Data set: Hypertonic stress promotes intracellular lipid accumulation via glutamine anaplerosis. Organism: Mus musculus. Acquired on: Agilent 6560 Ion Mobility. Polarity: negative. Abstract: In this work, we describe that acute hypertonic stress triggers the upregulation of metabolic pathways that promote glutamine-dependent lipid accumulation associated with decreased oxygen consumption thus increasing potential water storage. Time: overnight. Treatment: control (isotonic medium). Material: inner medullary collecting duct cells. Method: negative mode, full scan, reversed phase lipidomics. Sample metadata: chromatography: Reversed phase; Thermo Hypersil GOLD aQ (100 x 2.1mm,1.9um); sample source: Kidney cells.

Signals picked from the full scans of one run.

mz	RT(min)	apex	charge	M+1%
553.481	9.57	9.8e3	-	-
749.043	9.57	9.7e3	-	-
811.048	9.57	9.7e3	-	-
881.054	9.57	9.5e3	-	-
817.049	9.57	9.4e3	-	-
803.047	9.57	9.4e3	-	-
755.042	9.57	9.4e3	-	-
783.045	9.57	9.4e3	-	-
777.043	9.57	9.3e3	-	-
835.049	9.57	9.3e3	-	-
797.047	9.57	9.2e3	-	-
791.045	9.57	9.0e3	-	-
829.050	9.57	8.9e3	-	-
847.051	9.57	8.9e3	-	-
409.015	9.57	8.8e3	-	-
299.149	9.57	8.8e3	-	-
871.052	9.57	8.6e3	-	-
867.052	9.57	8.6e3	-	-
951.059	9.57	8.6e3	-	-
863.053	9.57	8.6e3	-	-
287.117	9.57	8.6e3	-	-
453.394	9.57	8.5e3	-	-
231.087	9.57	8.4e3	-	-
889.054	9.57	8.3e3	-	-
941.059	9.57	8.3e3	-	-
899.055	9.57	8.3e3	-	-
927.058	9.57	8.1e3	-	-
875.053	9.57	8.1e3	-	-
929.057	9.57	8.0e3	-	-
931.058	9.57	8.0e3	-	-
913.056	9.57	7.8e3	-	-
963.060	9.57	7.7e3	-	-
651.033	9.58	1.1e4	-	-
691.036	9.58	1.1e4	-	-
461.019	9.58	1.1e4	-	-
671.037	9.58	1.1e4	-	-
639.034	9.58	1.0e4	-	-
621.033	9.58	1.0e4	-	-
605.030	9.58	1.0e4	-	-
719.040	9.58	1.0e4	-	-
669.035	9.58	1.0e4	-	-
753.043	9.58	9.9e3	-	-
727.039	9.58	9.9e3	-	-
773.043	9.58	9.5e3	-	-
897.055	9.58	9.3e3	-	-
833.049	9.58	9.2e3	-	-
781.045	9.58	8.9e3	-	-
813.048	9.58	8.9e3	-	-
841.049	9.58	8.8e3	-	-
873.052	9.58	8.5e3	-	-
877.053	9.58	8.4e3	-	-
317.160	9.58	8.4e3	-	-
447.222	9.58	8.1e3	-	-
611.030	9.60	1.1e4	-	-
559.027	9.60	1.1e4	-	-
585.027	9.60	1.1e4	-	-
603.030	9.60	1.0e4	-	-
733.041	9.60	1.0e4	-	-
441.012	9.60	1.0e4	-	-
523.022	9.60	1.0e4	-	-
765.044	9.60	1.0e4	-	-
903.055	9.60	8.2e3	-	-
305.021	9.60	8.1e3	-	-
527.024	9.62	1.2e4	-	-
435.013	9.62	1.1e4	-	-
481.018	9.62	1.1e4	-	-
629.031	9.62	1.1e4	-	-
677.034	9.62	1.1e4	-	-
789.045	9.62	1.0e4	-	-
717.041	9.62	9.7e3	-	-
525.024	9.62	9.6e3	-	-
775.044	9.62	9.6e3	-	-
617.030	9.62	9.5e3	-	-
851.050	9.62	8.9e3	-	-
911.056	9.62	8.5e3	-	-
843.050	9.62	8.3e3	-	-
232.985	9.62	8.1e3	-	-
915.056	9.62	8.0e3	-	-
937.057	9.62	7.9e3	-	-
367.010	9.63	1.1e4	-	-
349.007	9.63	1.1e4	-	-
675.036	9.63	1.0e4	-	-
589.030	9.63	1.0e4	-	-
779.045	9.63	9.7e3	-	-
158.977	9.63	8.3e3	-	-
865.052	9.63	8.1e3	-	-
953.060	9.63	8.0e3	-	-
469.020	9.65	1.3e4	-	-
327.004	9.65	1.0e4	-	-
769.044	9.67	1.0e4	-	-
299.003	9.67	1.0e4	-	-
735.042	9.67	9.7e3	-	-
260.996	9.67	8.1e3	-	-
315.008	9.70	9.8e3	-	-
294.998	9.72	1.1e4	-	-
292.997	9.72	7.6e3	-	-
239.059	9.73	1.4e4	-	-
242.988	9.75	1.2e4	-	-
243.004	9.75	9.0e3	-	-
303.004	9.77	1.1e4	-	-
218.988	9.77	1.0e4	-	-
337.007	9.78	1.0e4	-	-
220.988	9.78	8.2e3	-	-
359.004	9.80	1.3e4	-	-
282.998	9.80	8.7e3	-	-
250.994	9.80	8.4e3	-	-
836.565	9.82	2.2e4	1	42
273.016	9.82	1.1e4	-	-
272.996	9.82	8.6e3	-	-
754.502	9.82	7.6e3	-	-
271.004	9.83	8.9e3	-	-
254.992	9.85	1.2e4	-	-
547.024	9.87	1.2e4	-	-
274.998	9.87	1.1e4	-	-
738.507	9.87	9.4e3	-	-
293.003	9.87	9.2e3	-	-
305.007	9.88	1.1e4	-	-
267.007	9.90	8.0e3	-	-
173.045	9.95	8.0e3	-	-
158.977	9.95	7.8e3	-	-
820.570	9.98	1.4e4	1	61
260.999	10.07	8.3e3	-	-
303.002	10.08	1.0e4	-	-
818.552	10.08	8.0e3	-	-
717.514	10.10	1.4e4	1	49
369.006	10.10	1.4e4	-	-
267.000	10.10	9.9e3	-	-
679.569	10.10	8.0e3	-	-
251.003	10.10	8.0e3	-	-
817.502	10.12	1.9e4	-	-
846.585	10.12	1.8e4	1	46
862.580	10.12	1.7e4	1	57
431.014	10.12	1.2e4	-	-
417.011	10.12	1.0e4	-	-
292.999	10.12	9.7e3	-	-
393.014	10.12	8.8e3	-	-
265.009	10.12	8.2e3	-	-
473.015	10.13	1.1e4	-	-
304.997	10.15	1.0e4	-	-
337.027	10.15	9.3e3	-	-
321.008	10.17	1.2e4	-	-
818.507	10.17	9.5e3	-	-
242.991	10.18	1.2e4	-	-
294.997	10.18	1.0e4	-	-
391.007	10.20	1.4e4	-	-
371.010	10.20	1.2e4	-	-
337.008	10.20	1.1e4	-	-
343.007	10.20	9.9e3	-	-
305.020	10.20	9.3e3	-	-
879.502	10.22	1.0e4	1	60
271.002	10.22	9.6e3	-	-
421.013	10.23	1.2e4	-	-
333.008	10.23	1.2e4	-	-
264.991	10.23	1.1e4	-	-
230.988	10.23	1.1e4	-	-
561.027	10.25	1.2e4	-	-
611.031	10.25	1.2e4	-	-
299.001	10.25	1.1e4	-	-
251.011	10.25	8.2e3	-	-
311.295	10.27	2.1e4	-	-
285.001	10.27	1.2e4	-	-
481.017	10.27	1.1e4	-	-
345.005	10.27	9.1e3	-	-
281.000	10.28	1.5e4	-	-
537.022	10.28	1.2e4	-	-
419.013	10.28	1.1e4	-	-
305.007	10.28	1.1e4	-	-
329.005	10.28	1.0e4	-	-
867.518	10.28	9.6e3	-	-
767.486	10.28	8.0e3	-	-
162.983	10.30	1.1e4	-	-
385.013	10.30	9.7e3	-	-
843.519	10.32	9.3e3	-	-
915.598	10.33	2.4e4	1	57
1191.769	10.33	1.9e4	1	69
286.999	10.35	1.5e4	-	-
254.993	10.35	1.2e4	-	-
235.000	10.35	8.7e3	-	-
260.998	10.35	8.3e3	-	-
788.543	10.36	1.4e4	1	54
230.994	10.36	1.1e4	-	-
337.028	10.36	1.0e4	-	-
180.991	10.36	1.0e4	-	-
266.988	10.36	1.0e4	-	-
791.488	10.36	8.2e3	-	-
423.011	10.38	1.5e4	-	-
538.492	10.38	1.0e4	-	-
571.028	10.38	9.9e3	-	-
369.033	10.38	7.9e3	-	-
415.015	10.40	1.3e4	-	-
393.011	10.40	1.1e4	-	-
425.014	10.41	1.0e4	-	-
737.041	10.41	1.0e4	-	-
797.516	10.41	9.6e3	1	70
255.005	10.41	9.2e3	-	-
226.996	10.43	1.7e4	-	-
379.010	10.43	1.2e4	-	-
377.009	10.43	1.2e4	-	-
427.016	10.43	1.1e4	-	-
411.013	10.43	1.1e4	-	-
